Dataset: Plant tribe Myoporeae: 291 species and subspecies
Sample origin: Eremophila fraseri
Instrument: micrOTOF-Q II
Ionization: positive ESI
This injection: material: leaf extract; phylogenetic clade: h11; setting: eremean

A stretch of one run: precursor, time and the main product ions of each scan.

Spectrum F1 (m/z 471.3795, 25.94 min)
mz: [471.3809, 317.2128, 318.2114, 319.2196, 267.2590]
intensity: [100, 26, 12, 5, 5]

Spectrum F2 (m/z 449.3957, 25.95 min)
mz: [277.2147, 179.1440, 135.1164, 99.0786, 278.2202, 151.1096, 95.0861, 180.1510, 93.0693, 121.1010, 235.1673, 259.2050, 149.1348, 71.0859]
intensity: [100, 95, 32, 23, 21, 17, 15, 13, 12, 12, 11, 11, 10, 10]

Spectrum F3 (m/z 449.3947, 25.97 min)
mz: [277.2174, 179.1427, 135.1170, 99.0822, 151.1145, 278.2169, 81.0721, 121.1021, 259.2042, 180.1449, 149.1308, 93.0713, 71.0884, 295.2209]
intensity: [100, 84, 25, 23, 22, 20, 13, 12, 11, 11, 10, 9, 8, 8]

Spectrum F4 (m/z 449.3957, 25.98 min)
mz: [277.2155, 179.1433, 151.1136, 135.1164, 278.2192, 121.1024, 259.2025, 99.0828, 93.0691, 107.0852, 149.1343, 133.0995, 81.0709, 231.2107]
intensity: [100, 63, 31, 16, 15, 15, 13, 11, 11, 8, 6, 6, 6, 5]

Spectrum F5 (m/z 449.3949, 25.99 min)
mz: [277.2162, 179.1431, 151.1122, 278.2216, 99.0807, 135.1193, 67.0542, 161.1339, 231.2099, 107.0849, 147.1171, 121.1000, 71.0855, 241.2018]
intensity: [100, 36, 29, 18, 14, 12, 9, 9, 9, 7, 7, 6, 6, 6]

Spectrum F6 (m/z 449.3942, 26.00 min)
mz: [277.2156, 179.1452, 151.1116, 278.2209, 121.1010, 135.1178, 107.0863, 99.0804, 109.1025, 81.0688, 93.0709, 149.1338, 161.1303, 180.1474]
intensity: [100, 45, 35, 25, 16, 14, 13, 12, 12, 10, 9, 8, 8, 8]

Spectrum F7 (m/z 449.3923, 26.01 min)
mz: [277.2179, 179.1428, 278.2209, 151.1114, 81.0713, 99.0813, 161.1311, 135.1172, 93.0676, 249.2256, 259.2041, 147.1160, 149.1286, 95.0836]
intensity: [100, 26, 24, 20, 13, 12, 10, 9, 9, 7, 7, 7, 7, 7]

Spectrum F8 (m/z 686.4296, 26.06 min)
mz: [304.2566, 431.3959]
intensity: [100, 86]

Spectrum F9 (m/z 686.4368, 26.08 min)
mz: [685.4360, 686.4340]
intensity: [100, 57]

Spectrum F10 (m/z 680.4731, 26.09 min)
mz: [663.4554, 664.4584, 607.3842, 665.4640, 608.3962, 551.3371, 609.3898, 663.6486, 665.6061, 553.3214, 607.5664, 666.4468, 552.3244]
intensity: [100, 46, 35, 12, 11, 8, 6, 4, 3, 3, 3, 3, 2]

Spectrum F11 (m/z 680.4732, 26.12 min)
mz: [663.4548, 664.4538, 607.3961, 608.3966, 551.3242, 665.4526, 609.4126, 552.3383, 495.2704]
intensity: [100, 52, 36, 16, 11, 8, 3, 3, 2]

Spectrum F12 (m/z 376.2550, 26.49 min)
mz: [376.2580, 302.1813, 293.1837, 292.1943, 358.2360]
intensity: [100, 14, 11, 10, 8]

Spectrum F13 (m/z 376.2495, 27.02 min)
mz: [293.1837, 302.1911, 275.1663, 292.2213, 374.3288, 275.2328]
intensity: [100, 80, 60, 41, 41, 36]
